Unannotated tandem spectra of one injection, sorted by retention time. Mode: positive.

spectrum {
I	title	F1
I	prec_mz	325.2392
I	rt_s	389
# 质荷比,相对强度
325.237,1000
305.249,61
304.194,71
303.295,45
287.225,64
286.286,58
285.282,100
285.153,61
284.338,74
283.095,71
267.267,48
221.034,64
208.105,74
183.069,68
177.180,74
163.153,74
159.132,61
152.011,80
130.939,61
118.092,68
}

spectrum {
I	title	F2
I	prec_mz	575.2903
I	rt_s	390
# 质荷比,相对强度
575.284,1000
573.263,26
567.331,15
496.423,57
496.328,23
495.320,39
494.302,18
492.342,19
491.341,18
472.330,23
456.340,24
455.333,49
428.316,22
323.264,17
319.217,18
291.225,15
283.167,18
283.117,38
273.167,15
271.164,39
265.101,35
244.120,18
239.093,34
237.073,17
195.059,19
193.087,17
142.938,47
105.034,32
}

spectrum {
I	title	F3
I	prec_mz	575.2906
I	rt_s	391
# 质荷比,相对强度
575.284,1000
573.392,27
573.263,22
496.426,38
495.393,16
494.306,17
491.346,19
471.327,27
456.338,31
455.333,53
425.301,20
424.799,18
424.290,23
379.182,19
337.098,16
325.235,25
283.158,17
271.164,49
265.152,20
265.099,25
193.086,16
193.041,20
163.074,47
149.059,24
147.119,16
142.940,78
133.089,21
105.038,17
}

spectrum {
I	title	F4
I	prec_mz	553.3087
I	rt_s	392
# 质荷比,相对强度
551.352,112
536.341,38
535.377,52
534.308,38
513.355,38
503.341,38
475.356,49
474.347,325
473.344,1000
452.353,47
359.237,38
350.179,43
336.746,45
283.156,65
255.217,38
253.222,74
242.887,45
230.145,45
223.174,42
199.124,38
186.922,45
184.114,36
162.993,42
151.945,38
143.100,38
131.001,43
111.086,42
107.081,40
}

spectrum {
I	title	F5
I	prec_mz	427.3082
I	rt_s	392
# 质荷比,相对强度
427.304,1000
425.307,192
424.784,45
424.306,110
411.340,45
411.283,38
385.204,36
337.155,38
330.222,36
327.201,47
324.312,38
312.155,38
303.172,43
240.156,36
239.143,43
236.198,36
227.132,40
188.107,43
165.093,40
161.122,34
151.096,45
147.056,38
146.048,40
141.114,38
131.135,42
107.046,40
106.034,36
105.034,40
}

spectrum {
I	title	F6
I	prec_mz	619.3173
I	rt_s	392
# 质荷比,相对强度
619.311,1000
617.360,22
617.180,22
616.496,31
615.486,25
539.407,24
539.351,22
515.354,29
500.369,50
500.277,32
499.360,68
363.241,37
321.232,23
265.100,26
243.119,39
239.088,45
222.195,18
221.139,18
221.081,20
209.158,20
195.058,27
175.064,17
163.060,19
145.049,21
143.946,22
135.043,18
124.077,18
117.094,19
}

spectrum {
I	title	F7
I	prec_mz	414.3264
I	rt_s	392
# 质荷比,相对强度
396.308,39
391.669,18
377.304,30
363.166,18
333.136,21
286.262,24
284.257,52
249.252,20
219.176,19
209.189,48
207.143,58
206.139,152
190.138,28
189.132,107
188.128,1000
187.812,18
179.179,20
175.141,18
164.099,18
141.112,18
124.078,35
122.107,18
113.059,20
109.103,23
106.063,18
103.077,21
102.050,23
95.050,22
}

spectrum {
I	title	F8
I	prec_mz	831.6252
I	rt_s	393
# 质荷比,相对强度
823.004,82
821.510,82
817.580,96
685.810,76
638.450,96
513.332,72
448.279,72
436.297,93
428.307,663
428.129,72
427.303,1000
424.791,82
424.302,110
423.354,76
416.249,72
414.317,86
349.212,93
303.172,79
295.075,86
281.188,76
275.055,76
273.698,76
273.103,79
247.048,82
206.108,76
152.102,76
123.082,76
105.064,79
}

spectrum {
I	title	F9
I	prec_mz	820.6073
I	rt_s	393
# 质荷比,相对强度
820.599,1000
818.589,41
817.544,58
817.464,47
804.592,82
804.552,61
803.568,128
757.346,76
715.255,76
681.360,64
625.132,61
596.007,73
500.348,64
439.320,58
436.318,85
424.302,76
421.240,61
418.227,58
414.307,67
397.248,90
353.195,55
309.187,61
271.267,50
243.148,67
218.056,79
201.166,55
177.101,64
117.087,61
}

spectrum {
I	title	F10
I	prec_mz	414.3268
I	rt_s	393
# 质荷比,相对强度
414.321,161
397.317,14
284.256,22
271.155,30
207.139,25
206.139,165
190.134,24
189.132,88
188.128,1000
170.118,24
167.107,15
124.076,11
}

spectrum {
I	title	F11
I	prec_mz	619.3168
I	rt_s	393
# 质荷比,相对强度
619.309,1000
591.859,35
539.425,43
539.362,41
515.356,38
501.362,41
500.367,55
499.362,147
365.134,50
324.262,34
322.982,37
309.127,38
301.256,38
293.145,35
257.244,37
239.088,61
227.165,35
225.120,37
217.121,38
188.096,34
178.121,34
161.009,41
151.095,35
149.137,35
144.933,63
142.937,122
124.995,40
114.139,37
}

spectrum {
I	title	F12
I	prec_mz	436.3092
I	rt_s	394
# 质荷比,相对强度
436.303,1000
434.299,31
433.291,35
422.356,35
421.350,146
419.330,42
403.227,42
334.155,49
331.180,42
310.166,40
309.116,71
287.114,44
281.124,33
241.221,46
241.093,53
239.147,106
238.096,44
227.113,51
221.135,84
210.109,51
157.966,51
141.128,42
135.048,82
133.085,82
113.978,55
}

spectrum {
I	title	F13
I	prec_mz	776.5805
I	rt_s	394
# 质荷比,相对强度
776.576,1000
766.330,46
760.536,92
759.541,92
738.409,40
729.495,46
662.135,37
544.299,42
485.294,40
481.286,44
480.235,44
479.234,35
437.301,52
436.298,67
427.301,38
392.740,37
365.242,38
365.134,69
309.193,40
273.057,38
265.164,73
238.056,37
220.125,54
177.109,37
171.109,46
133.085,42
118.092,38
114.105,42
}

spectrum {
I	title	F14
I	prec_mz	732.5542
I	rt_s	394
# 质荷比,相对强度
732.547,1000
730.540,34
717.553,44
716.520,86
715.516,211
663.315,38
651.740,34
591.216,38
524.268,37
446.193,40
437.301,32
436.301,66
410.151,35
394.987,43
317.081,38
305.204,37
291.214,32
283.266,50
257.244,44
253.141,32
253.071,35
206.134,53
178.118,35
177.113,55
169.196,32
133.085,60
109.065,32
104.111,41
}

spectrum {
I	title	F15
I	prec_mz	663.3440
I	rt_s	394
# 质荷比,相对强度
663.336,1000
661.517,40
661.387,28
659.512,48
652.415,35
651.223,27
650.421,25
645.618,25
583.428,24
562.396,24
559.380,24
545.404,25
544.393,108
543.387,217
499.360,37
379.215,23
351.255,26
309.130,38
287.316,24
287.143,31
283.112,61
271.264,24
265.255,23
239.090,56
232.133,25
124.081,25
102.068,26
97.065,22
}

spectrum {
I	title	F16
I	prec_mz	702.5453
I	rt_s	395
# 质荷比,相对强度
702.536,1000
695.423,69
691.868,61
685.511,206
643.403,58
607.437,122
606.431,308
605.425,725
587.411,114
539.269,61
471.207,56
461.295,58
422.217,58
411.304,56
400.230,56
377.231,58
353.207,69
287.144,69
227.078,61
221.144,78
217.097,56
177.111,75
168.109,72
161.120,56
150.137,64
143.067,56
133.086,119
95.087,72
}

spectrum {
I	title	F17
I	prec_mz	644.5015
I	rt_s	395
# 质荷比,相对强度
644.492,1000
629.480,44
628.470,122
627.468,251
609.430,40
563.401,39
562.400,85
561.398,88
517.376,28
459.278,42
366.139,55
365.139,46
311.193,34
310.205,28
301.278,44
267.174,27
265.054,28
257.246,39
227.243,29
221.145,39
187.148,28
184.025,27
177.110,49
137.140,37
133.085,90
117.091,44
109.063,33
91.048,37
}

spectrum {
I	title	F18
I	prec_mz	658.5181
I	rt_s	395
# 质荷比,相对强度
658.512,1000
641.484,229
621.434,61
621.395,48
571.126,40
562.401,178
562.007,41
561.401,316
554.430,43
461.295,40
459.281,61
422.140,38
349.181,58
329.219,51
319.209,41
315.297,56
283.179,38
271.107,49
239.091,40
233.069,49
221.138,56
219.123,82
177.117,38
175.149,38
139.074,40
133.085,115
109.063,44
105.070,43
}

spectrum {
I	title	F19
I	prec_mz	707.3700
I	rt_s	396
# 质荷比,相对强度
707.363,1000
703.534,68
701.982,45
695.937,47
627.463,43
608.416,56
607.434,56
606.434,95
605.428,52
599.346,43
588.419,124
587.411,203
491.216,47
419.232,45
365.134,48
321.077,41
309.173,47
301.844,47
258.023,41
247.185,45
239.236,41
239.084,59
206.777,39
134.093,45
134.047,56
125.093,45
123.080,39
117.091,54
}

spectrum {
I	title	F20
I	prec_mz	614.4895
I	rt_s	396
# 质荷比,相对强度
614.485,1000
604.886,111
597.457,792
589.063,94
512.513,128
463.364,94
415.254,196
413.181,98
406.151,89
398.240,102
392.225,102
371.227,106
367.260,89
338.097,94
309.232,89
309.187,115
303.148,94
290.218,98
279.232,111
271.270,115
233.171,98
228.967,89
197.090,94
188.104,115
183.212,106
177.124,106
146.094,119
135.048,94
}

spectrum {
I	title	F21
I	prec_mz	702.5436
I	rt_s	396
# 质荷比,相对强度
702.534,478
685.511,95
621.412,57
607.428,76
606.430,322
605.833,38
605.421,1000
605.293,38
587.413,95
572.314,36
555.985,40
549.334,59
476.296,50
412.236,36
299.197,40
297.203,36
295.222,35
264.159,45
255.147,35
251.076,42
228.170,42
222.138,42
219.919,36
210.118,49
151.110,38
133.083,42
125.100,35
123.118,49
}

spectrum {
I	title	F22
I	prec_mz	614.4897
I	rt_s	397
# 质荷比,相对强度
614.484,1000
611.357,46
598.455,128
597.455,271
583.411,50
532.022,43
525.844,43
447.244,43
425.282,44
415.248,74
399.996,44
392.725,43
391.906,48
375.245,43
337.105,57
327.195,50
315.291,71
309.188,41
265.171,83
256.234,48
231.198,103
177.110,74
173.155,195
164.060,44
163.064,48
133.085,69
129.992,41
103.068,41
}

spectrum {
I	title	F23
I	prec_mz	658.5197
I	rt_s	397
# 质荷比,相对强度
658.511,1000
655.399,90
642.492,83
641.485,240
561.398,101
459.273,132
385.267,80
379.160,80
366.900,94
361.100,76
353.087,90
339.707,83
309.190,80
308.219,76
283.264,115
255.233,80
222.141,76
211.122,83
210.112,80
199.121,83
191.129,90
190.124,90
183.205,156
168.109,80
161.137,80
156.107,87
146.096,90
133.089,80
}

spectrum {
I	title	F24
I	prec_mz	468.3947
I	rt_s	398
# 质荷比,相对强度
461.829,63
453.373,117
453.313,36
452.363,299
451.363,1000
407.345,38
381.200,40
370.728,60
362.221,184
347.194,34
301.277,121
284.179,50
283.176,380
265.163,54
257.244,103
243.152,63
239.151,51
230.148,71
221.140,125
213.219,77
203.134,34
183.208,44
177.112,352
169.198,97
134.087,44
133.086,303
113.135,37
107.083,36
}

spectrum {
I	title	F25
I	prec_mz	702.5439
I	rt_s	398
# 质荷比,相对强度
702.535,1000
699.692,64
686.511,147
685.519,153
677.386,54
665.496,56
635.760,59
609.317,64
606.428,78
605.425,287
547.309,59
499.357,54
497.368,59
399.264,54
376.224,54
325.212,102
262.130,72
227.054,54
209.013,59
193.124,54
166.091,70
165.096,62
163.076,51
135.119,51
133.087,91
105.034,51
103.042,54
93.070,54
}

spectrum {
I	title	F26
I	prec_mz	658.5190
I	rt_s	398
# 质荷比,相对强度
658.513,1000
642.486,78
641.480,214
640.420,63
617.411,78
607.213,72
593.438,63
514.243,72
480.335,66
467.262,69
459.276,123
419.440,96
419.293,63
314.055,69
303.155,72
295.184,72
283.177,75
271.261,81
267.166,72
265.162,66
223.137,69
221.138,63
210.106,72
207.131,63
201.096,63
177.113,90
157.095,72
135.112,81
}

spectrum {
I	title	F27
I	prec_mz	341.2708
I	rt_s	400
# 质荷比,相对强度
341.267,1000
339.247,27
339.112,14
323.207,17
307.269,16
305.256,17
222.141,18
219.126,17
199.090,18
191.093,18
179.189,20
166.027,17
164.079,27
163.075,138
157.025,21
141.088,16
136.117,16
133.971,16
124.991,18
116.943,17
109.067,16
105.032,30
95.085,18
}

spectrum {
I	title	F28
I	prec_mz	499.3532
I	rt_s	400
# 质荷比,相对强度
497.362,1000
497.327,315
497.133,445
456.210,389
455.222,334
453.323,352
385.189,407
361.199,407
339.279,482
322.175,463
311.171,296
310.177,852
296.233,407
262.053,407
254.144,426
139.093,370
138.086,389
119.088,352
107.083,426
97.966,370
}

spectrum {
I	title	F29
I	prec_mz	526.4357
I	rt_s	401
# 质荷比,相对强度
526.430,1000
524.376,88
524.305,84
511.420,88
510.409,412
509.407,966
507.362,84
507.318,118
490.770,84
434.247,92
328.200,149
327.200,519
325.206,84
315.290,88
286.154,80
271.263,115
249.161,99
247.088,80
243.151,95
227.237,92
195.125,145
177.112,95
168.096,92
144.080,107
133.084,130
116.061,80
111.122,84
111.082,103
}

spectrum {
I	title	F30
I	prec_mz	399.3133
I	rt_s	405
# 质荷比,相对强度
399.307,1000
397.288,150
397.275,67
397.261,99
381.301,61
379.350,64
379.296,64
372.850,70
315.127,70
299.164,48
287.158,70
189.161,140
188.134,127
125.102,83
111.080,70
101.060,73
95.085,67
}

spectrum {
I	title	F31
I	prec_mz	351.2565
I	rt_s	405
# 质荷比,相对强度
351.251,1000
349.239,34
349.194,54
348.749,31
334.301,34
334.164,33
333.307,25
245.025,30
234.222,33
221.990,34
217.191,36
193.113,33
170.998,33
152.099,31
151.964,38
151.097,94
133.086,48
125.093,34
113.135,33
105.068,34
}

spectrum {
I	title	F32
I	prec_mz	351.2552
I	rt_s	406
# 质荷比,相对强度
351.250,1000
349.247,21
349.200,29
348.741,25
348.240,26
333.301,25
329.727,24
310.209,24
291.174,29
231.135,30
151.097,150
121.099,24
}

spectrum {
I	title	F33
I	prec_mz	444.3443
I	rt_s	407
# 质荷比,相对强度
442.338,769
441.336,807
426.148,769
425.352,731
414.341,769
403.110,538
397.139,807
392.189,846
359.154,731
309.229,769
277.192,807
255.229,846
241.127,961
227.030,731
223.174,807
210.112,731
206.140,731
196.092,846
194.938,1000
189.133,731
161.130,846
135.117,961
133.105,731
}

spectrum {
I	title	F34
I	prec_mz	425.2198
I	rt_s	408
# 质荷比,相对强度
425.213,1000
423.285,54
410.326,71
410.278,71
386.176,84
385.174,100
365.188,63
327.205,88
312.139,92
295.129,84
294.129,155
256.253,84
240.144,84
239.146,159
214.028,59
199.121,105
195.120,113
188.128,565
133.084,180
127.039,92
109.036,109
103.072,88
}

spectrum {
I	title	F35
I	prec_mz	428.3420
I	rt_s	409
# 质荷比,相对强度
428.336,361
426.217,63
386.177,62
333.300,90
326.712,38
324.309,42
296.141,45
294.136,40
291.190,42
284.227,38
271.156,35
261.178,35
238.004,35
209.191,37
207.144,104
206.138,220
203.987,38
190.132,92
189.132,94
188.128,1000
170.118,63
166.089,40
146.050,50
143.070,35
141.062,35
131.082,53
124.083,35
113.063,72
}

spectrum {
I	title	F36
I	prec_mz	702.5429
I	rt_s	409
# 质荷比,相对强度
702.536,1000
686.515,80
685.509,150
682.478,56
682.212,47
503.307,80
503.270,41
501.220,39
391.217,43
375.218,39
356.908,41
355.062,39
331.158,47
310.198,47
309.285,54
306.919,45
282.246,43
272.266,39
264.847,45
257.120,39
249.108,39
234.122,39
224.208,49
163.150,43
133.087,103
131.085,39
109.063,43
102.072,58
}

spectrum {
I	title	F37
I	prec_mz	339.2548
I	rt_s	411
# 质荷比,相对强度
339.250,1000
337.103,479
335.139,91
315.194,145
276.120,107
217.041,74
196.020,91
157.097,91
123.124,83
123.047,87
}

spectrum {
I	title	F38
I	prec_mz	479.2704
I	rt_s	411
# 质荷比,相对强度
477.313,87
476.262,91
466.399,98
465.378,431
437.206,76
436.168,130
433.164,87
401.322,123
400.310,279
399.308,1000
345.799,76
341.248,76
284.182,167
283.173,753
267.233,83
241.215,130
239.150,76
226.166,80
209.076,72
188.126,87
187.151,83
184.077,76
183.214,80
177.115,188
168.093,80
145.098,76
133.086,232
111.120,72
}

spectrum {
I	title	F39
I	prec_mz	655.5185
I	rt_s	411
# 质荷比,相对强度
653.475,57
653.391,66
641.475,66
617.384,77
575.405,66
459.287,66
437.341,70
413.181,52
362.685,64
340.256,166
339.252,1000
337.206,57
337.105,52
333.140,52
331.178,64
319.174,52
318.216,57
315.293,52
298.174,68
290.215,52
243.225,57
233.183,55
221.141,70
177.114,52
173.094,52
141.114,70
133.084,146
107.087,52
}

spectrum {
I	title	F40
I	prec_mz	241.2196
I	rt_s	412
# 质荷比,相对强度
224.215,83
223.206,380
206.201,141
205.195,1000
185.155,147
177.170,83
167.144,224
164.147,110
163.149,242
153.128,236
149.132,439
141.124,107
140.116,196
139.113,233
137.130,147
135.117,451
129.095,74
125.130,86
125.096,294
123.118,301
121.101,267
112.118,83
111.117,132
107.086,163
105.036,123
103.075,77
97.099,153
97.065,77
}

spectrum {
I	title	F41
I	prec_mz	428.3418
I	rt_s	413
# 质荷比,相对强度
428.337,204
413.104,18
389.124,19
383.174,18
381.965,18
326.184,18
318.198,22
313.256,18
308.216,20
299.280,18
298.281,31
289.210,18
271.224,18
270.072,17
224.107,19
212.841,22
207.137,21
206.138,226
190.138,29
190.053,17
189.132,62
188.129,1000
177.109,21
166.081,18
154.116,18
114.090,21
109.098,18
102.054,28
}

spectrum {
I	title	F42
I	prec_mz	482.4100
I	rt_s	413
# 质荷比,相对强度
482.410,318
480.414,59
467.376,153
466.380,303
465.381,1000
463.985,52
377.212,57
284.184,160
283.176,635
271.264,219
239.145,49
221.136,130
221.114,79
210.158,59
198.130,64
195.121,67
194.079,52
183.213,89
179.126,52
177.112,212
173.094,54
172.859,49
158.904,52
141.115,76
139.048,62
133.087,202
111.114,47
97.100,54
}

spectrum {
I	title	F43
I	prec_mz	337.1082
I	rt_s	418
# 质荷比,相对强度
337.105,1000
335.254,94
335.213,33
335.127,29
328.220,32
291.198,50
291.130,29
255.138,40
245.154,30
218.153,35
205.091,40
205.031,30
173.128,30
165.091,29
149.136,29
135.075,30
133.102,33
125.098,33
111.116,33
95.083,32
}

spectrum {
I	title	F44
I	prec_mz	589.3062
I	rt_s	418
# 质荷比,相对强度
589.301,1000
570.377,64
569.373,166
551.359,163
550.371,55
546.349,87
510.435,93
509.340,59
485.341,121
472.308,62
465.318,66
422.301,64
380.307,98
371.814,53
303.185,68
300.140,93
283.135,89
282.132,51
279.105,68
273.176,68
229.214,59
187.004,53
181.097,66
179.067,51
142.939,49
141.015,49
114.105,55
113.977,108
}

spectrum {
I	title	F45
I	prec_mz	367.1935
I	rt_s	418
# 质荷比,相对强度
365.341,52
365.268,116
365.210,59
365.135,1000
344.176,134
341.161,88
340.173,70
339.168,111
337.166,88
324.322,54
323.149,75
321.157,150
319.145,52
306.143,98
303.150,98
301.146,73
287.134,113
286.137,82
285.134,245
201.022,57
184.987,50
165.004,52
158.991,95
143.008,52
142.936,50
127.996,57
111.116,88
98.966,54
}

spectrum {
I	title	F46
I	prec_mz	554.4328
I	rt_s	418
# 质荷比,相对强度
554.427,431
552.365,103
551.354,83
546.358,145
537.401,176
532.481,100
521.330,83
371.227,76
345.186,76
321.159,76
303.184,138
301.145,76
299.139,83
283.133,90
282.127,427
269.252,100
257.243,79
256.234,300
255.230,1000
211.044,83
147.119,83
145.103,76
141.116,121
133.086,107
131.071,76
125.060,86
113.980,86
112.094,107
}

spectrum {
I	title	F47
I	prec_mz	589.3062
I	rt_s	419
# 质荷比,相对强度
589.302,1000
587.422,57
587.351,46
578.103,44
570.394,60
569.376,227
551.358,50
546.353,181
528.357,55
510.443,55
510.341,62
485.349,62
469.347,57
444.851,44
417.792,55
380.804,64
380.302,80
319.161,58
309.288,53
282.125,64
281.119,42
275.203,44
265.158,53
237.070,73
229.217,64
167.105,42
159.981,57
142.936,62
}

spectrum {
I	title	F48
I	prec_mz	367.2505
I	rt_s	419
# 质荷比,相对强度
367.246,557
365.310,49
365.264,161
365.202,89
365.138,1000
362.216,47
344.222,49
344.168,67
340.195,54
339.165,146
327.180,47
324.326,49
321.155,84
305.140,87
303.150,149
302.162,47
297.131,59
285.138,45
282.133,45
229.068,42
223.133,47
191.008,54
189.163,102
186.993,47
173.032,52
171.000,72
130.978,54
98.978,59
}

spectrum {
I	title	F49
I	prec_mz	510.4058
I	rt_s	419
# 质荷比,相对强度
510.398,223
507.369,64
493.370,306
416.237,56
387.318,56
385.267,56
337.206,61
328.194,59
327.196,56
309.149,59
303.184,96
293.158,72
271.168,53
265.166,59
257.231,59
256.236,245
255.232,1000
225.147,53
217.191,59
203.077,66
177.167,56
172.118,56
143.104,109
135.122,61
135.087,56
111.118,56
95.085,53
83.030,53
}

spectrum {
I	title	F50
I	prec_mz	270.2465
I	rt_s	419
# 质荷比,相对强度
267.162,43
261.246,56
248.233,43
247.228,360
231.224,81
230.219,230
229.216,1000
212.239,49
211.206,199
209.188,56
208.143,45
196.061,45
191.179,98
178.974,49
163.145,81
145.121,85
143.146,54
137.140,43
136.055,43
131.103,45
109.101,128
104.078,51
103.076,105
99.045,54
95.083,47
}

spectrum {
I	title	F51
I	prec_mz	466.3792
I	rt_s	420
# 质荷比,相对强度
466.377,63
464.334,45
450.352,28
449.346,114
443.225,28
433.325,26
431.141,28
429.298,36
423.321,28
353.243,29
312.243,30
284.191,26
283.173,60
271.268,39
256.235,206
255.232,1000
251.234,30
237.134,30
236.158,26
221.145,33
177.114,29
145.098,25
141.169,28
133.086,72
125.104,25
109.100,33
107.091,30
99.073,25
}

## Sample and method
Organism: Homo sapiens
Mass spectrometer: maXis
Preparation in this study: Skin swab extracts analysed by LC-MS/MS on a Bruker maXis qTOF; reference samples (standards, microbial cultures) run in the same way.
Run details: material: skin swab
Data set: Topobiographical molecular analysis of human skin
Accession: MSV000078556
